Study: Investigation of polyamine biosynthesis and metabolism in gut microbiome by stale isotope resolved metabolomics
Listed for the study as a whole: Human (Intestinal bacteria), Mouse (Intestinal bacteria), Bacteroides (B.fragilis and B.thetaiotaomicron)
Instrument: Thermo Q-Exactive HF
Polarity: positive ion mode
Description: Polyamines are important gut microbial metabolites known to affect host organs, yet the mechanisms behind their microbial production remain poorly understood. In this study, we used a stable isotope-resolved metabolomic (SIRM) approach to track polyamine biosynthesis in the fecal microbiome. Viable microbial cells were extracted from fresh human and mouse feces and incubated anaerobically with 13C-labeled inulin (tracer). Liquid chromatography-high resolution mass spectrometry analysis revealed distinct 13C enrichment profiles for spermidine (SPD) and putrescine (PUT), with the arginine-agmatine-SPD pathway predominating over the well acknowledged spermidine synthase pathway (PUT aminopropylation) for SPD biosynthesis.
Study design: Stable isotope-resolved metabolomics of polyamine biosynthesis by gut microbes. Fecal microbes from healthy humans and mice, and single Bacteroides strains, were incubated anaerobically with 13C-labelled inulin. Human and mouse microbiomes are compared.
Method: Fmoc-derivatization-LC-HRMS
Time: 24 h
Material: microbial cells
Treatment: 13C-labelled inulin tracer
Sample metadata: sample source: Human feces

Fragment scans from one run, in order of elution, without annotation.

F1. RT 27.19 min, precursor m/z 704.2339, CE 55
77.0690	72%
100.0888	77%
474.5279	100%
698.6898	90%

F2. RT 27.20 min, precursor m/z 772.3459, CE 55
56.4521	89%
57.8546	87%
76.5825	78%
77.4991	84%
119.7248	90%
127.5020	90%
221.3656	93%
246.8448	95%
274.5524	100%

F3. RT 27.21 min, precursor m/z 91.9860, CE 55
50.0166	68%
50.3624	82%
50.4269	75%
57.8936	92%
85.0772	100%
87.5400	100%

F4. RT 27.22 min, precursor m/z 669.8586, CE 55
50.4553	69%
60.4497	75%
60.6430	74%
63.5901	72%
68.3421	74%
98.2608	100%
121.4339	91%
129.9356	84%
144.6338	86%
226.8889	87%

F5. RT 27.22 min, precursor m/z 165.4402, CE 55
55.6085	82%
74.8300	95%
75.1176	100%
122.5829	92%

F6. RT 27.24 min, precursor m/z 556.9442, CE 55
50.6989	70%
54.3581	75%
57.5441	77%
69.3314	75%
205.5330	91%
382.2555	100%
527.8801	94%

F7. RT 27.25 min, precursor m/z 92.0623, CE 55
59.0092	90%
61.6374	90%
65.9173	100%
80.2595	92%

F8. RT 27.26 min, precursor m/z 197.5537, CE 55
51.7611	90%
75.5950	100%
81.7097	88%
134.2889	91%

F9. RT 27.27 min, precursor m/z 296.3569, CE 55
54.4734	75%
54.5006	64%
82.4475	85%
86.1383	90%
101.6949	88%
106.4288	85%
110.3961	83%
125.7247	98%
130.2687	100%
154.8322	90%
183.7457	88%

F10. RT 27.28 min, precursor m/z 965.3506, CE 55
149.0570	87%
383.9291	100%
432.2494	93%
438.4253	100%
481.8815	85%
680.8308	100%

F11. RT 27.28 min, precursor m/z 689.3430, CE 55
55.9298	70%
154.0012	83%
233.1449	90%
282.0518	100%
422.0203	87%
641.6335	85%

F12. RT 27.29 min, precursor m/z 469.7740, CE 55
56.9240	73%
203.2142	88%
270.2280	100%
274.8636	84%

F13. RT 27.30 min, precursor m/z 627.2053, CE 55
79.1151	81%
85.9144	73%
327.9121	82%
400.7932	83%
457.3194	84%
505.5248	91%
518.5194	100%
601.0581	91%

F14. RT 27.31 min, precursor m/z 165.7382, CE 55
63.1416	80%
67.4296	77%
71.5730	71%
80.1417	85%
82.4028	91%
87.9296	100%
116.9605	92%

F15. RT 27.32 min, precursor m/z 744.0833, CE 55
64.9639	72%
73.9949	75%
254.3016	91%
568.2712	100%

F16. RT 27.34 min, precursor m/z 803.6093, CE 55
60.0100	73%
95.0269	82%
101.1401	69%
239.2890	87%
303.2923	82%
303.3263	94%
593.1080	100%
678.5856	88%
700.1217	81%
788.4636	94%

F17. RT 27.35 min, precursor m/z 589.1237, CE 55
56.9581	56%
122.1514	67%
229.7898	74%
322.8773	78%
338.7749	75%
380.2525	96%
514.3506	100%

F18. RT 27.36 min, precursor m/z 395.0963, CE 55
65.0076	75%
77.0718	78%
77.1108	90%
80.0272	86%
154.9348	100%
274.1912	91%

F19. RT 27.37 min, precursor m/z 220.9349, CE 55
51.4978	83%
56.1589	78%
76.2461	87%
111.4390	96%
148.1306	100%

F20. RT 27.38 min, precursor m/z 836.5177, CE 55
64.0303	73%
140.9521	80%
736.4646	100%
809.5448	94%

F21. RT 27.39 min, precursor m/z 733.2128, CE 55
101.1160	97%
154.0035	88%
168.0165	88%
279.8589	89%
572.7433	100%

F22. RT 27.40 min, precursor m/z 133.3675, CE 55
51.2126	76%
85.3362	96%
88.7337	100%

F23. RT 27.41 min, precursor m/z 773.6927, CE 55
76.9040	75%
214.1729	87%
225.0659	85%
230.2477	96%
443.4785	83%
450.7238	89%
621.9196	95%
622.7003	100%

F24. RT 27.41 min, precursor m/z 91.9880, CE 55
51.6870	88%
55.7365	97%
59.0455	100%
60.7760	84%
64.7083	86%
67.0905	92%
69.6820	92%
89.3160	90%

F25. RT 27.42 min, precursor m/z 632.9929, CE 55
53.5461	73%
59.3445	70%
83.2498	77%
84.3919	75%
94.2800	83%
150.2104	94%
205.0264	100%
343.2789	88%
374.4847	89%

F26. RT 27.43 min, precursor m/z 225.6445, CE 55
51.4089	69%
56.8093	67%
58.2431	78%
61.3699	85%
65.1434	81%
84.2884	82%
87.7819	92%
90.9964	100%
129.5013	80%
224.1364	85%

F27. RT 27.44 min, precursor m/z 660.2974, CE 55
61.0620	71%
92.0763	73%
307.8719	77%
574.9933	100%

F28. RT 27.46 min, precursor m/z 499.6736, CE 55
51.9569	60%
67.1965	75%
74.1927	78%
77.5969	74%
80.7980	79%
86.3528	84%
90.1624	85%
181.6485	81%
238.6851	100%

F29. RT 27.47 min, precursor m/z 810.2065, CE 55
60.1804	93%
66.9445	93%
121.6971	95%
174.7087	79%
266.4323	95%
272.0839	100%

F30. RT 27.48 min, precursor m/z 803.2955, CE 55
102.8595	92%
169.0794	84%
502.0493	95%
646.4064	100%

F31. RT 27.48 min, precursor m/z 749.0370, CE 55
88.9163	82%
147.8701	86%
153.1618	84%
264.9927	100%

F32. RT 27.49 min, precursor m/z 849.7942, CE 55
63.9883	72%
73.9406	91%
114.0386	90%
169.1877	86%
270.1240	89%
496.0950	100%
775.9363	99%

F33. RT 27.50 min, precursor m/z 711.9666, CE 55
54.1145	58%
67.0324	67%
68.6249	66%
83.7675	67%
97.2948	65%
227.8976	73%
234.6548	100%
306.8405	73%

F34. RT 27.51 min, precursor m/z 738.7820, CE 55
70.8269	76%
81.1473	78%
91.8082	83%
135.1538	86%
179.7803	100%
483.2131	96%

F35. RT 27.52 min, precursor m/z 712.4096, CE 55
54.5759	80%
75.7335	73%
96.1004	88%
110.0588	86%
122.0924	86%
214.4150	100%
276.5878	97%

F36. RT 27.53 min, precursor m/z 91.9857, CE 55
50.8436	100%
54.0629	85%
54.3016	87%
55.0411	89%
58.5797	85%
62.0915	98%
77.6880	100%
81.1311	94%

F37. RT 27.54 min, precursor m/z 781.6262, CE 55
72.0908	62%
288.7733	74%
538.5345	100%
644.7110	73%
689.0871	79%

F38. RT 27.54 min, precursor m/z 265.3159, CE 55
51.3497	77%
59.6168	71%
86.4963	98%
88.7065	82%
103.0678	82%
134.5611	80%
157.6932	82%
165.9562	88%
204.8303	100%

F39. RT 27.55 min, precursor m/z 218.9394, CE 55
73.0810	90%
73.9437	100%
84.0196	97%
95.0700	93%

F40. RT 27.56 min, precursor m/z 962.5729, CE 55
94.5081	88%
134.7169	89%
339.6755	96%
775.2991	100%

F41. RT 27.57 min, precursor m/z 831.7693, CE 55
90.0943	87%
110.0281	79%
152.2015	92%
265.7126	100%
275.8000	94%
414.8110	95%

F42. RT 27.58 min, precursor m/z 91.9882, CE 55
64.9981	79%
71.3932	100%
86.8843	93%
87.7447	99%

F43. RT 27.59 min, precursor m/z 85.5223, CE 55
51.0781	100%
54.5147	93%
72.6320	98%

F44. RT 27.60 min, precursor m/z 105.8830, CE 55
52.5147	63%
60.3021	100%
72.8201	83%
76.0785	79%
78.5759	69%

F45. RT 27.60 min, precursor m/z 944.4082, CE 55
84.9185	95%
115.8769	86%
162.1589	75%
307.7054	96%
373.7496	81%
411.0712	92%
461.4300	78%
554.0278	87%
631.6954	100%
633.8313	94%
712.3340	88%
934.6252	97%

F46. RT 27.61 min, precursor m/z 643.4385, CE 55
55.0981	86%
59.9209	81%
86.4840	93%
88.4507	96%
151.5531	99%
544.8060	100%

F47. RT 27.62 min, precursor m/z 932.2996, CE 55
74.1054	100%
171.8649	99%
337.7045	92%
571.3972	91%
720.2674	100%

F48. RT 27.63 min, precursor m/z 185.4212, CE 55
55.9835	91%
62.7113	84%
64.5993	77%
108.6439	100%
110.0000	90%
149.9802	91%
157.7554	88%
177.2372	86%

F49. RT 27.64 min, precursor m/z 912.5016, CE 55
64.6300	87%
86.7193	83%
95.7791	100%
130.6265	91%
144.9593	89%
154.8330	92%
160.3779	90%
321.0162	90%

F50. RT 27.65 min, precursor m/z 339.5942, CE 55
53.7420	80%
65.7862	96%
78.2429	90%
83.0213	91%
88.5119	86%
290.2561	100%

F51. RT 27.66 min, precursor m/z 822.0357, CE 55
59.9606	71%
226.8743	89%
284.3565	96%
518.4817	81%
712.4781	95%
738.6790	100%
757.7859	94%
